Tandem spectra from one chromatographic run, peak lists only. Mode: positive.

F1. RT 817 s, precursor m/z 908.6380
m/e,relative abundance
115.080,31
215.153,100
251.181,30
293.701,34
302.208,49
397.762,42
447.279,31
482.384,43
484.180,49
542.207,30
631.369,49
649.331,33
649.961,34
854.600,37

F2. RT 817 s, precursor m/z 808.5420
m/e,relative abundance
157.086,4
393.195,7
475.310,4
480.334,6
539.480,14
591.891,9
629.383,5
650.444,5
654.437,4
723.498,8
762.566,10
771.479,4
802.724,6
808.542,100

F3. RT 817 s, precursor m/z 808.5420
m/e,relative abundance
138.090,3
223.143,4
575.542,3
792.843,3
794.305,4
808.552,100

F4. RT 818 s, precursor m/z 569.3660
m/e,relative abundance
89.059,44
133.090,100
177.111,15
295.143,21
309.236,42
371.238,15
401.100,26
457.180,52
458.168,16
485.265,36
501.050,35
513.227,35
529.279,52
563.134,15

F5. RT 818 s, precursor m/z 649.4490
m/e,relative abundance
59.051,8
122.078,8
157.124,13
186.122,12
233.174,9
283.175,9
391.316,10
449.279,11
512.454,13
537.281,11
608.978,12
622.310,9
633.423,10
649.442,100

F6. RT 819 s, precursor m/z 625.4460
m/e,relative abundance
150.128,50
157.090,86
179.118,100
198.185,61
263.243,67
349.161,50
387.338,61
539.464,86
554.940,69
582.354,72

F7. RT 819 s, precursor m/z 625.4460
m/e,relative abundance
85.101,29
118.099,30
137.064,64
171.098,30
189.170,31
263.251,100
277.030,40
281.241,44
293.224,33
300.304,36
562.515,36
562.546,64
582.446,43
589.484,81

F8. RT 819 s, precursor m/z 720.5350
m/e,relative abundance
157.101,12
255.230,44
255.256,7
256.236,11
283.259,61
283.271,100
311.285,7
311.301,26
311.315,18
312.303,9
349.304,35
494.338,15
590.391,10
693.917,7

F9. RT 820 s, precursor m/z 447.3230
m/e,relative abundance
121.032,4
149.024,100
150.024,9
150.042,11
159.018,4
167.078,5
207.022,4
207.037,8
324.986,3
343.025,4
365.192,5

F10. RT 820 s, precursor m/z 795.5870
m/e,relative abundance
117.092,18
118.090,17
185.114,20
199.070,20
244.164,19
300.222,43
408.330,30
510.330,31
511.344,20
531.244,18
589.483,19
695.451,18
773.553,18
795.586,100

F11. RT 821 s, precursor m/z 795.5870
m/e,relative abundance
115.079,47
117.094,39
175.117,58
175.141,63
186.122,44
214.135,46
255.148,44
291.222,96
349.266,39
367.270,42
607.531,72
637.341,74
748.474,100
778.595,39

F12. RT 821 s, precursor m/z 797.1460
m/e,relative abundance
111.118,7
157.104,6
175.133,6
197.122,5
215.150,12
314.753,5
327.266,18
389.248,6
487.482,7
551.476,15
563.404,12
581.408,9
752.628,7
797.158,100

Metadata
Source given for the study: cover crops
Preparation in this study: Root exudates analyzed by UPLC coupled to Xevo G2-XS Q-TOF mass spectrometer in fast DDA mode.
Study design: Root exudates of about 19 cover crop species were profiled by untapped LC-MS/MS in data-dependent acquisition mode. Each species has about three replicates, alongside pooled QC and blank samples. The design supports comparing exudate profiles between species.
Sample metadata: material: root exudate
Title: CoverCrop RootExudates LCMS/MS DDA
